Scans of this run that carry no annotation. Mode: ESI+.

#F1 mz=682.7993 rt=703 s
115.0711 4
117.0867 6
175.1315 8
186.1214 5
233.1721 6
291.2144 4
337.1034 60
338.1061 20
351.2244 3
365.1331 100
366.1383 35
367.1400 12
389.2529 4
447.2920 4
460.7948 6
467.2997 4
491.3143 5
496.3280 4
505.3339 5
665.4391 4
679.4564 4
682.7925 12

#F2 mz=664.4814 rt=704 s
115.0698 45
117.0856 67
157.1179 33
175.1301 100
186.1219 44
215.1393 25
215.1598 20
226.9494 18
233.1722 96
291.2137 36
349.2524 19
389.2510 76
390.2523 20
438.2890 31
447.2867 41
467.3118 34
505.3327 66
506.3327 21
563.3714 26
564.3707 24
621.4170 47
622.4178 23

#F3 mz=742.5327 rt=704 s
99.0743 30
115.0721 45
117.0865 82
157.1181 91
175.1284 100
186.1210 19
226.9526 21
233.1697 53
259.1670 20
277.1966 21
291.2143 19
333.1858 21
449.2717 19
453.2857 19
535.3464 21
563.3725 23
665.4407 21
679.4641 29
681.4490 29
699.5036 21
737.5057 30
740.4885 26

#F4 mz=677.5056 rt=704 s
115.0704 4
117.0871 5
157.1190 4
175.1280 6
197.1153 2
233.1719 7
291.2131 3
337.1020 56
338.1060 11
365.1332 100
366.1365 18
389.2513 2
433.2773 3
447.2933 2
491.3141 2
505.3325 3
549.3600 3
621.4157 3

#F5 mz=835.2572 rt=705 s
99.0762 16
117.0883 39
157.1194 73
175.1301 100
215.1610 22
231.1484 13
233.1704 65
253.1588 19
255.1548 16
273.1830 19
283.1776 17
291.2122 41
325.2178 18
430.9160 22
447.2857 16
487.3213 14
505.3376 13
563.3756 19
623.3896 14
739.4788 16
832.8753 14
835.2497 21

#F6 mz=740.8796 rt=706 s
99.0757 44
115.0739 22
117.0875 80
133.0795 20
157.1178 32
159.1329 25
175.1294 100
215.1620 26
233.1712 93
273.1862 25
361.2105 21
407.2963 20
439.2784 19
447.2946 34
491.3162 20
507.3114 31
563.3793 22
565.3545 19
621.4117 27
679.4658 26
695.4474 23
738.4941 21

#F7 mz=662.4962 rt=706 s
99.0780 21
108.0824 22
115.0736 28
117.0873 94
157.1196 49
175.1292 45
186.1201 27
215.1337 31
233.1707 100
244.1639 29
273.1862 25
291.2167 25
302.2065 32
389.2475 39
447.2949 97
448.2909 29
467.3043 25
503.3150 29
505.3299 38
563.3738 42
619.3898 25
621.4167 61

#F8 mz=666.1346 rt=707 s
87.0382 23
108.0830 22
117.0867 90
157.1192 40
175.1306 100
186.1201 35
215.1416 28
233.1715 83
244.1625 31
273.1805 19
331.2097 22
389.2507 64
409.2674 26
438.2838 26
447.2917 86
467.3106 19
467.8075 19
505.3336 48
563.3738 35
564.3749 21
621.4207 64
622.4185 28

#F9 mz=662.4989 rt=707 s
108.0832 21
115.0690 28
117.0880 91
137.1041 32
157.1183 41
175.1292 99
186.1181 28
195.1451 21
215.1615 24
233.1721 100
234.1754 37
291.2147 62
349.2595 25
389.2503 60
438.2862 28
447.2908 80
448.2922 34
503.3148 23
505.3384 57
563.3699 58
621.4196 48
622.4210 21

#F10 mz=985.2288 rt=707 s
99.0773 21
101.0947 25
157.1201 60
175.1290 61
192.1523 21
215.1402 27
233.1723 25
264.1774 20
273.1998 21
291.2140 25
293.1984 21
328.7437 24
349.2625 23
513.3848 21
558.4267 27
679.4582 30
976.2081 26
982.1714 73
982.6717 65
983.1647 100
983.6999 31
985.2358 47

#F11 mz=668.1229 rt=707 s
117.0868 57
175.1309 35
186.1200 40
233.1736 43
273.1830 23
380.2473 22
389.2498 53
409.2643 36
409.7647 24
438.2914 39
438.7842 23
447.2953 65
448.2924 19
467.3087 32
467.8078 26
503.3161 22
505.3323 41
506.3337 20
563.3763 38
564.3779 24
621.4120 46
668.1198 100

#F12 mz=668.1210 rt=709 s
115.0722 20
117.0865 40
175.1281 35
186.1212 51
206.1373 20
233.1723 26
371.2371 21
380.2432 37
389.2474 40
409.2578 21
438.2868 31
438.7914 20
447.2896 46
448.2913 32
467.3087 19
467.8028 22
505.3324 37
563.3740 27
564.3763 21
621.4142 43
622.4152 26
668.1183 100

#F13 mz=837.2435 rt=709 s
87.0399 18
99.0748 50
115.0723 30
117.0891 87
157.1183 99
159.1328 23
175.1296 93
191.1225 17
215.1486 29
216.1303 18
233.1727 100
234.1766 25
291.2185 46
349.2596 27
563.3746 27
679.4490 18
769.5032 21
795.5431 29
797.5122 18
834.9208 21
835.2585 24
837.2504 23

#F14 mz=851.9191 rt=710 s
99.0764 14
115.0691 36
117.0864 53
157.1167 27
159.1335 19
175.1297 100
209.1302 17
215.1450 20
221.1352 22
233.1729 59
259.1681 18
264.1821 15
291.2126 30
308.2421 16
325.7174 14
464.3507 14
505.3336 17
512.8173 14
849.5934 19
849.9200 20
850.2617 23
851.9189 20

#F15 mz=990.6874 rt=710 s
115.0738 23
117.0835 14
157.1186 18
175.1345 21
215.1449 16
233.1726 30
244.1621 32
273.1837 19
291.2179 20
292.2199 15
302.2072 20
447.2882 15
505.3333 14
563.3735 19
621.4237 14
679.4576 22
853.5714 14
987.1964 67
987.7112 100
988.2144 66
988.7142 31
990.6899 51

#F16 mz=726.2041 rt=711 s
99.0774 29
115.0721 45
117.0872 100
157.1182 42
172.1067 26
175.1297 100
176.1355 17
186.1265 17
215.1601 16
233.1722 98
234.1748 20
255.1585 25
291.2128 24
361.2224 23
389.2477 18
504.3250 18
505.3396 22
521.3293 25
563.3757 23
621.4225 24
651.4186 17
724.5071 18

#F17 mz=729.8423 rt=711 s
115.0718 23
117.0874 71
157.1190 43
175.1312 83
186.1214 42
195.1432 20
205.1390 22
230.1449 29
233.1728 100
249.1670 22
251.1844 20
293.2016 20
347.2003 21
417.2567 19
433.2803 22
446.2859 21
463.2849 21
505.3311 37
563.3701 32
603.4028 24
618.4105 21
679.4492 25

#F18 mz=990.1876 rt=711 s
101.0922 10
115.0744 13
117.0866 24
157.1151 21
175.1295 37
186.1210 16
206.1375 16
215.1436 16
233.1720 26
244.1639 32
302.2100 12
331.2162 11
331.7240 11
447.2950 18
503.3213 9
505.3354 11
679.4590 25
737.4926 18
987.2034 77
987.7174 69
988.2146 66
990.1877 100

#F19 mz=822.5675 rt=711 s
115.0709 28
117.0877 63
133.0809 24
157.1176 60
159.1386 15
175.1299 100
191.1242 24
233.1732 61
291.2192 31
349.2550 21
375.2328 17
383.2645 17
435.2553 24
490.3060 15
505.3231 18
607.3943 15
621.4118 21
679.4690 16
734.5225 17
753.5083 16
820.2451 19
820.5873 23

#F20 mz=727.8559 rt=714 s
108.0816 17
115.0699 40
117.0866 99
157.1186 52
175.1289 100
186.1203 35
215.1461 33
223.1382 15
233.1732 77
244.1628 19
273.1833 22
291.2123 28
371.2428 15
389.2487 24
405.2460 22
447.2888 28
463.2870 16
533.3416 16
621.4137 16
679.4696 17
680.4622 16
695.4537 26

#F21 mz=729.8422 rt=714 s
117.0865 100
157.1187 74
175.1301 71
186.1173 28
197.1133 26
223.1383 21
233.1722 98
291.2147 32
380.2442 21
405.2397 26
424.2678 24
429.2757 23
447.2907 37
496.3259 21
504.3207 24
505.3312 37
592.5273 22
607.4014 28
621.4064 22
638.4064 25
679.4507 35
726.4907 21

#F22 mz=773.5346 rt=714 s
115.0740 28
117.0861 89
133.0818 28
157.1194 48
173.0921 28
175.1302 100
176.1308 20
226.9513 19
233.1730 100
234.1740 24
291.2162 55
349.2589 32
363.2032 25
371.2374 22
389.2488 21
433.2743 18
447.3002 20
491.3142 25
505.3383 32
590.4118 22
639.5128 20
737.4959 25

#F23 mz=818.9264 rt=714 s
99.0754 13
108.0793 10
117.0867 43
133.0814 16
147.0977 12
157.1203 27
159.1353 24
175.1284 32
177.1102 22
197.1086 13
206.1284 11
233.1720 100
273.1898 12
291.2199 29
292.2215 11
349.2550 17
374.7349 10
413.2733 10
621.4025 10
783.5121 11
815.7072 43
816.7173 17

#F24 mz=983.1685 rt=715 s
99.0715 27
115.0699 24
117.0853 23
157.1179 45
175.1296 54
186.1206 27
215.1414 35
215.1647 31
233.1734 65
244.1664 24
291.2089 25
349.2624 25
447.2932 30
513.3873 41
514.3947 36
557.4360 23
795.5603 30
979.6893 86
980.1899 97
980.6933 100
981.1920 26
983.1746 61

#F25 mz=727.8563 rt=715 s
115.0712 22
117.0873 52
137.1022 20
157.1191 76
159.1337 22
175.1285 80
186.1192 21
215.1424 28
223.1399 23
233.1715 100
234.1745 19
273.1849 30
291.2108 27
389.2498 22
405.2408 26
447.2876 26
505.3329 28
521.3310 21
562.3766 19
563.3735 22
579.3685 19
621.4196 22

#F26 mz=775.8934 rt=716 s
99.0751 20
115.0708 26
117.0869 63
157.1170 34
175.1296 50
226.9446 24
233.1715 100
244.1619 32
273.1879 20
278.1647 23
291.2171 36
447.2922 22
467.3088 22
487.3203 23
491.3239 20
505.3298 21
512.3328 23
549.3649 34
563.3739 21
621.4132 21
679.4631 31
773.5283 31

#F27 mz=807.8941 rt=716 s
101.0901 15
115.0718 27
117.0845 32
133.0802 17
157.1199 33
172.1044 13
173.1126 17
175.1298 100
202.1313 12
215.1384 21
216.1290 15
226.9470 29
231.1569 13
233.1698 63
244.1653 13
291.2155 12
292.2175 13
319.1695 16
505.3295 16
553.3848 13
783.5308 12
805.9226 14

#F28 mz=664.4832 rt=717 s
115.0706 34
117.0871 100
157.1189 52
175.1295 79
186.1216 66
215.1439 41
233.1716 84
244.1643 42
273.1839 46
291.2138 36
313.1956 28
380.2432 26
389.2509 74
409.2643 45
438.2879 46
447.2924 96
448.2975 28
467.3062 31
505.3311 81
563.3769 68
621.4203 70
622.4200 37

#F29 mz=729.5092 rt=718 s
87.0397 22
99.0762 43
117.0866 82
133.0824 20
157.1190 45
175.1298 72
186.1213 35
206.1368 23
215.1449 21
233.1712 100
252.1642 19
291.2149 18
331.2115 19
371.2389 18
417.2688 19
447.2901 37
463.2915 25
505.3377 33
521.3317 21
592.5217 54
621.4199 35
679.4621 34

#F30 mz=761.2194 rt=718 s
115.0684 23
117.0883 98
157.1208 42
159.1318 19
175.1294 100
186.1221 26
215.1423 22
233.1700 69
244.1646 22
273.1852 22
291.2146 25
389.2464 35
409.2645 25
438.2845 21
445.2309 24
447.2885 53
467.3091 26
505.3386 43
563.3738 43
621.4134 36
679.4617 41
737.4994 41

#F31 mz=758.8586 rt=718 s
117.0866 100
133.0823 26
157.1182 41
175.1303 96
215.1420 21
233.1712 80
239.1444 21
273.1885 36
291.2127 39
302.2060 32
389.2482 36
409.2673 23
445.2316 31
447.2865 33
467.8092 19
505.3348 41
525.3483 20
563.3794 31
621.4231 45
679.4596 24
737.4972 57
738.5067 20

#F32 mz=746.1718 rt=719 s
115.0718 27
117.0880 58
157.1202 50
175.1298 49
186.1165 24
233.1713 100
291.2133 30
331.2033 25
389.2543 34
447.2940 36
468.2955 22
497.3147 28
526.3370 24
563.3752 36
565.3556 24
621.4179 28
679.4548 42
681.4504 24
737.5072 38
739.4874 27
744.1874 30
746.1702 81

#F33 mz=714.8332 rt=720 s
115.0715 36
117.0866 71
157.1189 66
175.1289 100
177.1154 22
186.1221 51
215.1404 21
233.1714 84
263.1826 33
273.1832 26
291.2141 42
389.2518 31
447.2900 51
467.8023 22
477.2937 34
505.3319 49
535.3417 25
593.3854 24
621.4147 22
651.4338 38
679.4545 27
709.4635 25

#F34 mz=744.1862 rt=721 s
99.0754 28
115.0710 47
117.0870 61
133.0810 28
157.1194 68
175.1302 100
186.1212 17
215.1633 32
226.9461 20
233.1717 55
291.2137 23
391.2232 19
407.2996 22
447.2899 29
496.3261 18
507.3162 19
563.3723 28
621.4164 34
679.4528 24
681.4424 32
737.4985 36
739.4839 26

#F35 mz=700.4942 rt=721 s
108.0824 14
115.0702 19
117.0860 65
157.1187 20
175.1288 62
179.1135 13
226.9507 19
233.1734 100
291.2123 34
349.2551 23
362.9225 29
421.2688 14
430.9134 16
431.2781 13
433.2770 28
439.2761 14
466.3142 14
518.8509 14
549.3614 33
621.4152 14
665.4608 16
697.4919 15

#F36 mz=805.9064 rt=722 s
99.0759 48
101.0920 23
108.0787 18
115.0735 38
117.0882 87
133.0812 25
157.1196 79
159.1350 15
175.1320 100
176.1357 22
177.1091 17
186.1222 21
215.1622 17
226.9474 26
233.1746 85
234.1736 15
291.2147 54
349.2537 16
461.2846 16
477.2985 15
693.4824 15
805.9141 15

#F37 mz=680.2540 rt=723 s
337.1035 45
338.1076 9
365.1346 100
366.1395 20
367.1373 4

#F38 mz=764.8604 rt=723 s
117.0870 48
175.1312 100
206.1376 29
215.1424 42
233.1726 69
291.2187 28
331.2169 30
389.2512 51
409.2618 41
438.7933 41
447.2922 53
467.3041 27
467.8106 28
505.3342 31
525.3521 43
525.8568 36
563.3784 56
583.3931 29
621.4226 49
679.4646 54
737.4995 26
764.8571 86

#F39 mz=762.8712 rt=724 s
101.0920 30
117.0859 65
157.1182 61
175.1287 100
186.1190 37
215.1413 33
233.1742 58
244.1618 22
291.2151 24
389.2577 27
438.2922 26
447.2883 43
505.3361 51
525.3464 27
525.8448 23
563.3759 22
621.4124 32
674.5048 21
679.4585 33
737.5009 43
760.5153 35
762.8646 26

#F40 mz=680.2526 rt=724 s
337.1014 41
338.1051 10
365.1333 100
366.1374 24
367.1383 4
447.2862 2

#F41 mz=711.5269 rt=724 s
108.0820 17
115.0720 34
117.0872 69
157.1194 31
175.1302 70
186.1227 18
215.1567 21
233.1714 100
291.2196 26
349.2532 20
361.2189 16
365.1316 55
366.1365 49
389.2490 18
419.2579 23
447.2897 16
477.2979 15
505.3299 30
563.3719 25
593.3828 19
709.4697 21
709.5141 22

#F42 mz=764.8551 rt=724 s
175.1295 94
186.1214 62
226.9517 31
233.1716 100
244.1583 34
291.2138 35
331.2177 31
380.2412 33
389.2546 72
409.2646 29
438.2847 64
438.7831 28
447.2931 64
467.3088 35
496.3278 56
505.3331 44
563.3732 36
621.4116 36
622.4181 32
679.4662 34
737.5042 53
764.8556 78

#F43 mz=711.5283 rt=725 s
99.0767 18
101.0915 22
115.0712 34
117.0870 73
118.0900 22
157.1199 60
175.1298 100
185.1116 18
197.1099 24
233.1710 72
291.2138 38
365.1360 64
366.1367 87
419.2598 22
447.2916 33
477.2994 22
563.3656 19
564.3846 17
593.3834 18
651.4335 21
679.4557 32
709.4650 24

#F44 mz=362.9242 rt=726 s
90.9699 5
105.0290 100
106.0344 19
141.0810 6
163.0726 52
213.1162 8
215.0716 7

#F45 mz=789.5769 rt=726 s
99.0748 32
117.0880 76
133.0828 28
147.0996 32
157.1178 83
158.1204 28
175.1293 100
197.1089 16
233.1718 93
234.1777 17
235.1571 16
273.2081 28
291.2176 54
349.2578 21
419.2820 15
445.2304 22
448.3002 27
580.9357 17
671.4387 15
739.4789 19
764.5253 22
767.5089 20

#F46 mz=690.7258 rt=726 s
99.0777 30
115.0707 54
117.0866 100
157.1195 26
175.1302 87
209.1364 17
215.1568 22
233.1702 67
313.2046 23
313.2680 27
314.2629 20
430.9077 22
468.2924 34
477.3022 19
537.3254 19
540.3668 31
619.4691 23
667.7808 23
681.4321 20
687.1499 24
687.4714 20
687.8202 32

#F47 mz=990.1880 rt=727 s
117.0868 24
157.1194 34
159.1398 16
175.1319 16
226.9498 10
233.1735 35
235.1656 9
360.2481 16
389.2502 12
418.3005 16
503.3234 13
514.8583 10
621.4153 19
680.4538 12
691.5460 12
737.5067 16
853.5728 12
854.5778 11
987.2009 46
987.7062 73
988.2137 47
990.1857 100

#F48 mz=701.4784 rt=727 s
115.0714 37
117.0861 82
157.1212 71
163.0707 28
175.1287 100
215.1556 22
226.9447 28
233.1711 63
244.1649 36
247.8257 24
331.2127 21
337.0994 25
375.2304 39
402.2575 24
430.9218 21
447.2895 24
491.3115 32
499.3752 22
563.3762 29
621.4166 32
679.4580 24
701.4799 84

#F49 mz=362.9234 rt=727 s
77.0332 6
90.9705 9
105.0296 100
105.0536 9
106.0312 19
163.0696 12
164.0791 15
179.9677 6
181.0592 5
219.0274 6
226.9474 5
247.1260 7
282.0992 8
305.2002 6
361.1478 5

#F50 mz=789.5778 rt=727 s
99.0750 37
117.0864 86
133.0855 32
157.1180 43
159.1337 27
172.1018 20
175.1300 100
177.1081 19
215.1580 21
233.1709 76
239.1414 27
302.2042 23
323.2133 18
349.2522 20
441.3027 24
445.2317 19
447.2924 16
565.3619 17
696.4403 17
737.4939 20
764.8652 18
768.5324 18

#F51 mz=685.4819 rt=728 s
117.0856 22
133.0810 12
166.1236 12
175.1287 22
177.1173 11
233.1715 40
239.2333 21
244.1619 12
313.1897 12
313.2702 100
331.2812 20
389.2540 20
447.2933 23
448.2961 12
505.3463 11
525.3527 11
561.3488 12
563.3745 19
564.3667 13
619.4682 17
621.4150 30
682.4626 28

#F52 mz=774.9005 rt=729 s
101.0917 19
115.0715 39
117.0864 100
157.1200 47
175.1296 79
224.1624 16
233.1729 76
235.1533 14
247.8304 18
273.2009 29
288.1891 13
291.2130 36
355.2231 14
389.2473 16
424.2609 13
447.2904 20
453.2814 16
497.3102 28
505.3242 25
593.3885 13
635.3469 18
665.4570 16

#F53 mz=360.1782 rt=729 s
90.9669 3
105.0292 100
106.0334 16
106.0604 3
119.1263 2
163.0724 32
164.0714 3
165.1201 2
247.0310 2
258.0866 2

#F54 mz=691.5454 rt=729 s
99.0735 3
117.0858 7
133.0796 7
175.1316 6
226.9489 3
233.1721 9
313.1991 3
322.2055 4
353.2671 5
447.2749 3
467.3152 3
547.3555 4
554.8892 4
564.3681 3
599.3837 4
607.4074 3
621.4125 7
628.4149 4
667.7953 6
668.1182 4
689.2014 4
691.5451 100

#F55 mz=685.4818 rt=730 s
115.0683 16
117.0860 68
175.1308 37
186.1233 35
197.1082 15
233.1694 31
239.2321 16
244.1646 22
251.1781 19
264.2586 17
291.2136 19
311.2604 15
313.2679 100
331.7271 14
379.7381 17
389.2489 28
447.2914 27
448.2982 22
496.3240 31
505.3271 25
563.3705 28
621.4155 30

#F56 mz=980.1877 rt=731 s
117.0876 17
233.1676 16
270.7016 16
279.2126 11
293.1337 11
311.1437 17
330.6837 11
353.8934 11
356.9288 16
404.7152 13
416.3145 11
425.3036 11
513.3964 26
514.4013 14
532.3539 12
557.4185 47
601.4496 11
624.4286 13
646.4645 12
689.4959 18
977.0122 12
980.1886 100

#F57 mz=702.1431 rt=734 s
99.0770 22
117.0855 36
157.1192 37
175.1299 71
226.9525 20
233.1723 70
365.1368 43
371.2398 23
373.2286 21
375.2312 22
389.2457 41
433.2751 37
438.2859 24
447.2976 47
496.3269 26
499.3648 21
549.3563 23
607.3959 22
621.4286 23
665.4486 28
679.4569 21
702.1483 100

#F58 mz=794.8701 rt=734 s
115.0694 82
117.0866 59
157.1199 52
175.1290 97
233.1753 39
273.1878 35
283.1704 36
291.2151 48
341.2188 38
433.2784 35
564.3773 35
621.4175 56
653.4030 44
665.4526 34
667.4144 40
679.4746 40
711.4519 34
712.4516 38
737.5034 41
792.5483 54
792.8788 53
794.8634 100

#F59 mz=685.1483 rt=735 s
115.0725 34
117.0869 83
157.1150 32
175.1292 100
186.1213 35
215.1608 26
233.1724 65
273.1825 23
313.1947 25
366.1366 20
371.2386 27
389.2512 54
447.2924 69
448.2902 35
467.3062 22
496.3266 34
505.3339 63
563.3801 39
564.3789 22
621.4176 65
622.4254 23
679.4588 50

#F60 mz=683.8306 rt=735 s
115.0720 20
117.0868 53
157.1173 31
175.1294 73
186.1190 19
215.1378 28
233.1729 57
337.1016 51
338.1056 25
339.1104 20
365.1344 75
366.1385 100
367.1351 23
389.2497 32
438.2940 20
438.7835 17
447.2971 20
505.3350 28
525.3514 17
563.3742 21
621.4173 44
679.4603 43

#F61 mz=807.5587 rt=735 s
99.0709 20
115.0670 34
117.0873 72
133.0789 23
157.1191 41
175.1290 100
176.1324 27
177.1155 19
186.1193 27
206.1395 18
215.1510 23
233.1717 91
251.1864 28
331.2260 25
447.2892 34
473.8187 19
563.3718 33
621.4268 17
679.4595 22
737.4994 29
796.5436 19
805.8931 22

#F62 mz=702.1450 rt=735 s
115.0696 24
117.0887 68
157.1208 48
175.1301 37
226.9465 27
233.1702 57
237.1554 25
267.1753 22
365.1319 23
375.2369 36
433.2744 23
438.2828 24
447.2925 51
460.3005 24
467.3083 26
505.3367 33
563.3828 28
607.3988 33
621.4236 29
665.4430 29
679.4572 25
702.1453 100

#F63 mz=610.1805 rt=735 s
158.9608 13
167.0494 20
175.1328 16
208.1398 14
226.9436 14
239.0949 50
241.0978 14
299.0611 44
303.0141 12
337.1014 27
338.0991 16
355.0674 100
356.0652 28
357.0685 15
371.1064 12
373.0739 11
374.0730 12
418.0391 14
563.3586 12
607.4595 14
608.4659 24
610.1855 21

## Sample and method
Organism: Mus musculus
Instrument: maXis
Run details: material: feces; strain: C57BL/6NHsd
Data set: Letrozole Treated Mice Fecal Metabolome
